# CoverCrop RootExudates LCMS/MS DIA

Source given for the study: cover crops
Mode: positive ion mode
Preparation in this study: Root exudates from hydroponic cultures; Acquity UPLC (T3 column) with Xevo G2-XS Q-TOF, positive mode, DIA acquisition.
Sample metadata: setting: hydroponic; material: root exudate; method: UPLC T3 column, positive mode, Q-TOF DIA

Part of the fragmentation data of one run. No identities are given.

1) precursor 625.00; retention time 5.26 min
- S, above 20% of base peak: 84.9599; 114.0915; 130.0287; 148.0397; 149.0238; 201.0466; 279.0948; 319.2387; 331.2092; 604.4037; 604.9055; 605.4066; 619.3911
- M, 5-20%: 97.9695; 102.0341; 112.1124; 133.0870; 137.0708; 207.0659; 237.1598; 238.1602; 263.2116; 292.0931; 307.1529; 320.2418; 332.2136; 351.1797; 379.2084; 389.2152; 405.1886; 421.1116; 427.2663; 449.2722; 450.2436; 481.2788; 563.3771

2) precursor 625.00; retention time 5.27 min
- S, above 20% of base peak: 84.9601; 114.0915; 130.0293; 148.0395; 149.0241; 201.0471; 279.0946; 319.2388; 331.2098; 449.2727; 604.4041; 604.9061; 605.4082
- M, 5-20%: 97.9696; 102.0340; 112.1120; 133.0873; 137.0715; 207.0663; 229.0475; 237.1579; 238.1598; 290.2133; 307.1523; 308.2231; 332.2126; 345.1312; 351.1781; 379.2092; 405.1902; 421.1101; 427.2680; 450.2450; 481.2787; 615.3947; 619.3922

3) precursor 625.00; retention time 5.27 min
- S, above 20% of base peak: 84.9601; 114.0918; 149.0243; 201.0468; 279.0939; 308.2228; 319.2384; 331.2096; 449.2727; 604.4048; 604.9064; 605.4073
- M, 5-20%: 97.9687; 112.1119; 130.0288; 137.0714; 148.0398; 207.0662; 210.1491; 226.1600; 229.0481; 237.1586; 238.1606; 290.2114; 332.2130; 345.1315; 351.1786; 379.2116; 404.3171; 405.1921; 421.1100; 427.2667; 481.2773; 554.8705; 575.3049; 619.3930

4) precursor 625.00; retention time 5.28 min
- S, above 20% of base peak: 84.9601; 112.1125; 114.0921; 149.0241; 279.0953; 308.2229; 331.2106; 449.2746; 604.4072; 604.9084
- M, 5-20%: 55.0549; 58.0656; 77.0391; 83.0863; 91.0553; 96.9618; 97.9695; 100.0757; 100.1130; 201.0486; 207.0663; 229.0486; 238.1602; 290.2130; 319.2383; 332.2145; 351.1782; 379.2106; 404.3181; 405.1913; 421.1128; 427.2668; 462.3194; 481.2781; 605.4090; 619.3957

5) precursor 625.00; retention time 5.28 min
- S, above 20% of base peak: 84.9602; 114.0919; 201.0473; 279.0941; 331.2098; 404.3162; 449.2721; 604.4028; 604.9056
- M, 5-20%: 91.0547; 97.9693; 112.1123; 133.0863; 149.0238; 207.0657; 229.0479; 238.1598; 290.2132; 308.2225; 332.2122; 351.1777; 367.2104; 379.2089; 405.1902; 405.3222; 421.1100; 427.2680; 462.3177; 481.2776; 548.3547; 554.8698; 563.3773; 575.3052; 597.8848; 605.4072; 619.3943

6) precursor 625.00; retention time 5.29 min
- S, above 20% of base peak: 84.9601; 331.2096; 404.3161; 604.4044; 604.9047
- M, 5-20%: 97.9687; 112.1124; 114.0918; 133.0869; 149.0238; 201.0474; 207.0660; 226.1589; 229.0478; 238.1593; 279.0935; 290.2118; 308.2224; 332.2136; 347.1840; 349.1967; 351.1797; 367.2086; 379.2105; 405.3179; 421.1111; 427.2684; 449.2732; 481.2776; 548.3510; 548.8546; 554.8712; 563.3787; 597.8901; 605.4037; 619.3921

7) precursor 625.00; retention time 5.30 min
- S, above 20% of base peak: 84.9600; 331.2098; 404.3165
- M, 5-20%: 97.9689; 112.1122; 114.0917; 133.0871; 149.0241; 201.0472; 207.0665; 229.0483; 238.1598; 279.0934; 332.2142; 349.1968; 405.1903; 405.3192; 418.3054; 421.1116; 449.2730; 462.3159; 481.2766; 548.3545; 548.8542; 554.8688; 563.3789; 597.8871; 604.4047; 604.9055; 619.3928
- W, below 5%: 321.1678; 423.2358; 463.2493; 598.3898

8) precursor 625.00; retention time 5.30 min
- S, above 20% of base peak: 84.9602; 331.2096; 404.3161
- M, 5-20%: 97.9691; 112.1120; 114.0918; 133.0856; 149.0233; 201.0471; 207.0669; 229.0476; 238.1595; 279.0937; 332.2130; 405.3195; 418.3042; 421.1108; 449.2733; 462.3176; 481.2766; 548.3550; 548.8545; 563.3782; 597.8890; 604.4033; 604.9050; 619.3910; 620.3950
- W, below 5%: 210.1487; 347.1804; 405.1892; 423.2358; 463.2484; 554.8693; 598.3876

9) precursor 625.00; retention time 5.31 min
- S, above 20% of base peak: 331.2092
- M, 5-20%: 84.9600; 97.9689; 112.1121; 114.0913; 133.0863; 149.0239; 201.0470; 207.0661; 229.0485; 238.1597; 279.0943; 332.2125; 404.3168; 418.3036; 449.2712; 462.3166; 481.2770; 548.3530; 548.8558; 554.8696; 563.3770; 597.8872; 604.4008; 604.9040; 619.3915
- W, below 5%: 210.1479; 333.2133; 405.1880; 423.2358; 564.3796; 598.3852

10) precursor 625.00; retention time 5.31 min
- S, above 20% of base peak: 84.9602; 331.2096; 563.3788
- M, 5-20%: 97.9695; 112.1128; 114.0917; 133.0867; 149.0242; 201.0474; 207.0664; 238.1597; 279.0943; 329.1911; 332.2137; 404.3167; 418.3044; 449.2719; 462.3170; 472.2556; 481.2762; 548.3553; 548.8566; 554.8712; 564.3806; 597.8876; 598.3924; 604.4022; 619.3918
- W, below 5%: 210.1497; 226.1592; 405.1885; 464.3102; 588.4094

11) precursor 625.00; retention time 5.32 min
- S, above 20% of base peak: 84.9601; 114.0919; 331.2097; 563.3781
- M, 5-20%: 97.9692; 112.1128; 133.0873; 149.0239; 201.0468; 207.0664; 210.1493; 226.1594; 238.1588; 279.0943; 329.1894; 332.2139; 405.1882; 418.3033; 423.2369; 449.2719; 462.3184; 472.2559; 481.2755; 548.3549; 548.8549; 554.8702; 564.3817; 597.8880; 598.3888; 619.3914
- W, below 5%: 419.3087; 567.3318; 604.4033

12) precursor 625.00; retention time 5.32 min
- S, above 20% of base peak: 84.9602; 114.0917; 331.2095; 548.3538; 563.3771
- M, 5-20%: 97.9689; 112.1120; 133.0858; 201.0468; 210.1497; 226.1586; 238.1601; 279.0936; 321.1681; 329.1932; 332.2130; 405.1898; 418.3045; 423.2370; 449.2725; 462.3169; 472.2558; 472.7578; 481.2777; 548.8552; 554.8707; 564.3807; 588.4092; 597.8892; 598.3909; 619.3920
- W, below 5%: 194.1541; 325.1253; 549.3517; 555.3715

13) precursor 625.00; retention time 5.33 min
- S, above 20% of base peak: 84.9601; 114.0918; 331.2094; 472.2575; 548.3541; 563.3777
- M, 5-20%: 97.9689; 112.1123; 133.0868; 194.1541; 201.0470; 210.1497; 226.1594; 238.1598; 279.0945; 329.1931; 332.2136; 418.3033; 423.2377; 449.2719; 451.2777; 462.3168; 469.2422; 472.7575; 481.2742; 548.8540; 549.3572; 554.8693; 564.3828; 597.8865; 598.3898
- W, below 5%: 405.1904

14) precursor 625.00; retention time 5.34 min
- S, above 20% of base peak: 84.9602; 114.0918; 331.2098; 472.2567; 548.3545; 563.3784
- M, 5-20%: 97.9696; 112.1127; 133.0871; 201.0482; 226.1599; 228.1611; 238.1598; 279.0938; 321.1674; 329.1960; 332.2135; 423.2335; 449.2729; 462.3161; 469.2435; 472.7592; 473.2619; 481.2761; 548.8563; 549.3586; 554.8716; 564.3829; 597.8875; 598.3879
- W, below 5%: 194.1550; 210.1472; 212.1658; 227.1700

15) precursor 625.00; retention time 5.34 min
- S, above 20% of base peak: 84.9600; 114.0918; 279.0941; 331.2098; 472.2569; 472.7589; 548.3550; 548.8552; 563.3785
- M, 5-20%: 91.0551; 97.9691; 112.1126; 133.0871; 201.0471; 210.1481; 226.1595; 238.1591; 321.1678; 329.1933; 332.2137; 423.2368; 431.2263; 449.2726; 462.3162; 469.2440; 473.2614; 481.2766; 549.3589; 564.3823; 590.8994; 597.8888; 598.3905

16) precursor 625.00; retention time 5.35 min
- S, above 20% of base peak: 84.9602; 114.0919; 201.0475; 279.0948; 331.2098; 472.2573; 472.7592; 548.3547; 548.8553; 563.3783
- M, 5-20%: 97.9696; 112.1129; 133.0884; 210.1495; 226.1599; 238.1607; 321.1676; 329.1933; 332.2134; 423.2358; 431.2259; 449.2727; 462.3148; 469.2452; 473.2599; 481.2774; 505.2634; 549.3579; 561.8801; 576.4086; 597.8890; 598.3878

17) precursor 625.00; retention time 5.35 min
- S, above 20% of base peak: 84.9600; 112.1128; 114.0917; 201.0470; 279.0942; 331.2097; 431.2256; 449.2725; 472.2564; 472.7593; 548.3544; 548.8561; 563.3774
- M, 5-20%: 97.9692; 133.0867; 210.1491; 226.1598; 238.1592; 321.1688; 329.1949; 332.2119; 387.2017; 423.2372; 462.3174; 469.2469; 473.2603; 481.2787; 505.2626; 549.3608; 561.8771; 576.4108; 597.8890; 598.3881

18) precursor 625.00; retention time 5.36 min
- S, above 20% of base peak: 84.9605; 112.1126; 114.0918; 201.0471; 238.1605; 279.0942; 321.1669; 329.1947; 331.2097; 387.2012; 431.2248; 449.2726; 472.2565; 505.2628; 548.3552; 548.8560; 563.3783
- M, 5-20%: 97.9689; 133.0867; 210.1499; 226.1579; 332.2130; 354.1923; 423.2373; 462.3160; 472.7578; 481.2780; 549.3564; 561.8773; 562.3776; 576.4076; 597.8871; 598.3890

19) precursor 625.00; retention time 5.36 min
- S, above 20% of base peak: 84.9604; 97.9690; 112.1127; 114.0918; 133.0867; 201.0467; 238.1599; 279.0946; 321.1676; 331.2093; 354.1945; 387.2008; 431.2245; 472.2582; 505.2634; 548.3542; 548.8562; 563.3784; 576.4100; 597.8886
- M, 5-20%: 210.1499; 240.1758; 329.1953; 332.2131; 449.2732; 462.3154; 481.2770; 549.3588; 561.8771; 562.3766; 595.3363; 598.3933

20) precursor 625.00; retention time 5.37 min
- S, above 20% of base peak: 84.9601; 97.9689; 112.1125; 114.0919; 133.0875; 201.0469; 210.1494; 238.1592; 279.0937; 321.1674; 329.1937; 331.2095; 354.1931; 387.2003; 431.2252; 449.2714; 481.2779; 493.2969; 505.2628; 548.3531; 548.8540; 561.8782; 562.3832; 563.3788; 576.4090; 597.8882
- M, 5-20%: 226.1582; 240.1745; 349.1972; 351.1819; 549.3577; 564.3805; 595.3297

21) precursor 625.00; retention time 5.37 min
- S, above 20% of base peak: 84.9601; 97.9692; 112.1122; 114.0919; 133.0876; 201.0469; 210.1484; 226.1593; 238.1592; 279.0938; 311.1827; 321.1678; 329.1920; 331.2101; 349.1970; 351.1843; 354.1940; 387.2005; 449.2717; 462.3161; 481.2755; 518.8586; 548.3536; 548.8560; 553.3170; 561.8765; 562.3798; 563.3777; 576.4093; 577.4096; 595.3315; 597.8865

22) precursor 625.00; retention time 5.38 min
- S, above 20% of base peak: 84.9602; 91.0541; 97.9693; 112.1124; 114.0917; 133.0865; 201.0470; 210.1493; 226.1592; 238.1592; 279.0945; 311.1838; 321.1684; 331.2101; 349.1942; 354.1944; 387.2005; 481.2766; 493.2953; 518.8577; 548.3536; 548.8567; 553.3188; 561.8757; 562.3768; 563.3795; 576.4103; 595.3291; 611.4113
- M, 5-20%: 351.1816; 365.1953; 462.3156; 604.8962

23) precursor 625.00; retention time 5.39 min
- S, above 20% of base peak: 84.9601; 97.9691; 112.1122; 114.0921; 133.0872; 201.0470; 226.1591; 238.1598; 247.2178; 279.0941; 311.1841; 321.1681; 331.2077; 349.1960; 351.1811; 354.1925; 387.2001; 462.3156; 481.2766; 493.2986; 518.8585; 548.3534; 561.8774; 562.3774; 563.3796; 576.4093; 595.3301
- M, 5-20%: 210.1507; 228.1623; 365.1937; 378.2731; 577.4082; 604.8947

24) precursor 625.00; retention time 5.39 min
- S, above 20% of base peak: 84.9600; 97.9689; 112.1124; 114.0918; 133.0867; 201.0474; 210.1490; 226.1599; 238.1592; 247.2177; 279.0940; 311.1827; 321.1670; 331.2105; 349.1961; 354.1937; 365.1945; 387.2003; 462.3165; 481.2756; 493.2981; 518.8580; 519.3557; 548.3546; 561.8752; 562.3783; 576.4088; 577.4114; 604.8932; 605.3978; 611.4106
- M, 5-20%: 228.1622

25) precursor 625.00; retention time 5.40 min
- S, above 20% of base peak: 84.9599; 91.0545; 97.9692; 112.1124; 114.0919; 201.0469; 210.1509; 226.1601; 228.1602; 238.1589; 247.2173; 279.0934; 311.1823; 321.1681; 331.2075; 365.1930; 387.2009; 462.3169; 481.2765; 493.3003; 518.8585; 519.3568; 561.8757; 576.4081; 577.4077; 604.8957; 605.3965; 611.4076
- M, 5-20%: 301.0773; 562.3735; 611.9128

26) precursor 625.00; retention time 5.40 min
- S, above 20% of base peak: 83.0607; 84.9600; 97.9691; 112.1123; 114.0919; 133.0868; 201.0469; 226.1592; 228.1605; 238.1603; 247.2170; 275.1625; 279.0942; 309.1695; 321.1679; 331.2100; 349.1982; 365.1944; 387.1999; 451.2790; 481.2767; 493.2994; 518.8597; 519.3592; 561.8779; 576.4091; 577.4019; 604.8948; 605.3973; 611.4100; 611.9104

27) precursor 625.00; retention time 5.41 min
- S, above 20% of base peak: 84.9601; 97.9681; 112.1124; 114.0916; 133.0858; 165.1394; 201.0469; 210.1483; 228.1601; 238.1602; 247.2169; 275.1629; 279.0946; 309.1683; 321.1675; 331.2102; 349.1962; 351.1822; 365.1921; 387.1986; 451.2773; 493.2982; 494.2675; 518.8593; 519.3605; 576.4084; 577.4031; 604.8953; 605.3964; 611.4115; 611.9117

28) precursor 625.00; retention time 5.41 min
- S, above 20% of base peak: 83.0604; 84.9598; 97.9690; 112.1129; 114.0918; 133.0864; 165.1389; 201.0469; 210.1483; 228.1622; 238.1600; 247.2178; 279.0938; 321.1671; 349.1966; 351.1828; 375.2337; 387.1996; 451.2795; 493.2959; 494.2703; 494.7717; 518.8593; 519.3593; 576.4094; 604.8960; 605.3981; 611.4111; 611.9153

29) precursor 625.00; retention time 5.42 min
- S, above 20% of base peak: 83.0598; 84.9602; 97.9689; 112.1125; 114.0917; 133.0869; 165.1392; 201.0473; 210.1488; 238.1592; 247.2175; 279.0942; 321.1680; 351.1859; 354.1926; 375.2352; 387.1994; 451.2769; 493.2974; 494.2710; 494.7696; 495.2745; 518.8578; 519.3589; 576.4069; 604.8962; 605.3979; 605.8996; 611.4094

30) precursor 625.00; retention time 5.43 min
- S, above 20% of base peak: 84.9600; 112.1122; 114.0922; 133.0872; 165.1389; 201.0468; 238.1593; 247.2172; 279.0935; 321.1674; 493.2974; 494.2700; 494.7722; 518.8590; 519.3593; 604.8955; 605.3955; 611.4086
- M, 5-20%: 83.0607; 89.0597; 97.9693; 177.1127; 210.1485; 351.1832; 354.1938; 375.2336; 495.2719; 576.4075; 605.8985; 611.9119

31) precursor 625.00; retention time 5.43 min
- S, above 20% of base peak: 84.9602; 112.1127; 114.0914; 133.0862; 201.0466; 238.1595; 247.2180; 279.0937; 493.2960; 494.2693; 494.7714; 518.8596; 519.3602; 604.8959; 605.3975
- M, 5-20%: 83.0599; 97.9700; 165.1390; 177.1137; 311.1836; 321.1676; 349.1947; 351.1830; 375.2351; 433.2422; 495.2733; 605.8991; 611.4125; 611.9139

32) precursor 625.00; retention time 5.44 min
- S, above 20% of base peak: 83.0607; 84.9603; 112.1122; 114.0918; 133.0866; 165.1391; 201.0472; 238.1595; 247.2176; 279.0942; 311.1834; 375.2348; 493.2982; 494.2701; 494.7720; 518.8591; 519.3591; 604.8967; 605.3973
- M, 5-20%: 97.9696; 149.0237; 210.1487; 230.1910; 248.2203; 321.1674; 325.1983; 433.2413; 495.2733; 605.8991; 611.4118; 611.9083

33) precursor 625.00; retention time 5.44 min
- S, above 20% of base peak: 83.0603; 84.9599; 112.1126; 114.0917; 165.1387; 201.0469; 238.1595; 247.2175; 279.0953; 311.1832; 375.2352; 433.2402; 493.2993; 494.2707; 494.7709; 518.8594; 519.3597; 604.8960; 605.3978; 605.8984
- M, 5-20%: 97.9688; 133.0867; 210.1490; 223.1353; 226.1607; 248.2204; 321.1677; 325.1982; 495.2709; 611.4103; 611.9127

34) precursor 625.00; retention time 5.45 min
- S, above 20% of base peak: 83.0606; 84.9599; 112.1124; 114.0918; 165.1391; 201.0468; 238.1597; 247.2176; 279.0942; 375.2341; 433.2401; 493.2987; 494.2713; 518.8597; 519.3599; 604.8967; 605.3985; 605.8994
- M, 5-20%: 97.9689; 133.0863; 210.1481; 222.1273; 223.1359; 226.1593; 248.2197; 292.2292; 311.1833; 321.1679; 325.1994; 331.2075; 494.7722; 582.9108; 611.4102; 618.4195

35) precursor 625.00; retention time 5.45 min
- S, above 20% of base peak: 83.0609; 84.9602; 112.1127; 114.0917; 165.1390; 201.0469; 238.1586; 247.2175; 279.0940; 292.2285; 375.2356; 493.2982; 518.8591; 519.3585; 604.8960; 605.3976; 605.9003
- M, 5-20%: 97.9690; 100.1119; 210.1485; 222.1278; 223.1359; 226.1597; 228.1610; 248.2202; 274.2169; 311.1830; 321.1670; 325.1989; 331.2091; 433.2420; 471.1649; 494.2682; 611.4101; 618.4202; 618.9209

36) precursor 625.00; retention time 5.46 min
- S, above 20% of base peak: 84.9601; 112.1122; 114.0919; 165.1392; 201.0472; 238.1599; 247.2177; 279.0943; 292.2286; 375.2351; 493.2995; 518.8585; 519.3615; 604.8971; 605.3978; 605.8987
- M, 5-20%: 83.0605; 97.9687; 100.1128; 210.1494; 223.1366; 226.1600; 228.1604; 252.1733; 274.2166; 321.1683; 331.2073; 363.1773; 376.2083; 577.3931; 582.9125; 611.4152; 618.4174; 618.9211

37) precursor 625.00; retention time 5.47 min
- S, above 20% of base peak: 84.9599; 112.1124; 114.0918; 201.0472; 210.1501; 238.1603; 247.2183; 279.0940; 292.2271; 375.2356; 376.2076; 493.2986; 518.8594; 519.3602; 604.8960; 605.3971; 605.8975; 618.4189
- M, 5-20%: 83.0599; 91.0546; 97.9688; 100.0763; 100.1130; 133.0856; 165.1383; 226.1590; 228.1608; 252.1736; 274.2171; 321.1668; 575.4015; 577.3927; 618.9194

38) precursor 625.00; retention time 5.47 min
- S, above 20% of base peak: 84.9603; 112.1118; 114.0918; 201.0476; 210.1489; 238.1612; 247.2175; 279.0941; 375.2358; 376.2073; 376.7086; 493.2997; 518.8600; 519.3614; 604.8963; 605.3979; 605.8975; 618.4207; 618.9218
- M, 5-20%: 91.0541; 97.9689; 100.1129; 133.0863; 226.1584; 228.1617; 252.1758; 292.2284; 301.0771; 321.1688; 437.2386; 549.2885; 575.3977; 577.3948

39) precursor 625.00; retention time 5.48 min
- S, above 20% of base peak: 84.9599; 97.9693; 112.1127; 114.0916; 133.0868; 201.0470; 210.1489; 238.1595; 279.0938; 349.1977; 363.1429; 375.2356; 376.2070; 376.7082; 493.2966; 518.8588; 519.3604; 549.2869; 553.3204; 564.3622; 575.3951; 597.3470; 604.8958; 605.3965; 605.8960; 618.4175; 618.9221
- M, 5-20%: 91.0549; 100.1126; 226.1589; 228.1648; 252.1725; 309.1689; 373.1996; 471.1626; 535.2949

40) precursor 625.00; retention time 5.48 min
- S, above 20% of base peak: 84.9599; 112.1127; 114.0916; 133.0866; 201.0473; 210.1490; 238.1595; 279.0936; 363.1424; 375.2359; 376.2077; 376.7088; 493.2992; 518.8584; 519.3598; 549.2869; 553.3181; 564.3637; 575.3985; 597.3432; 604.8953; 605.3965; 618.4194; 618.9208
- M, 5-20%: 97.9689; 228.1603; 232.1118; 252.1734; 309.1671; 349.1925; 451.2766; 471.1625; 513.2687; 575.9038; 577.3934; 605.8969
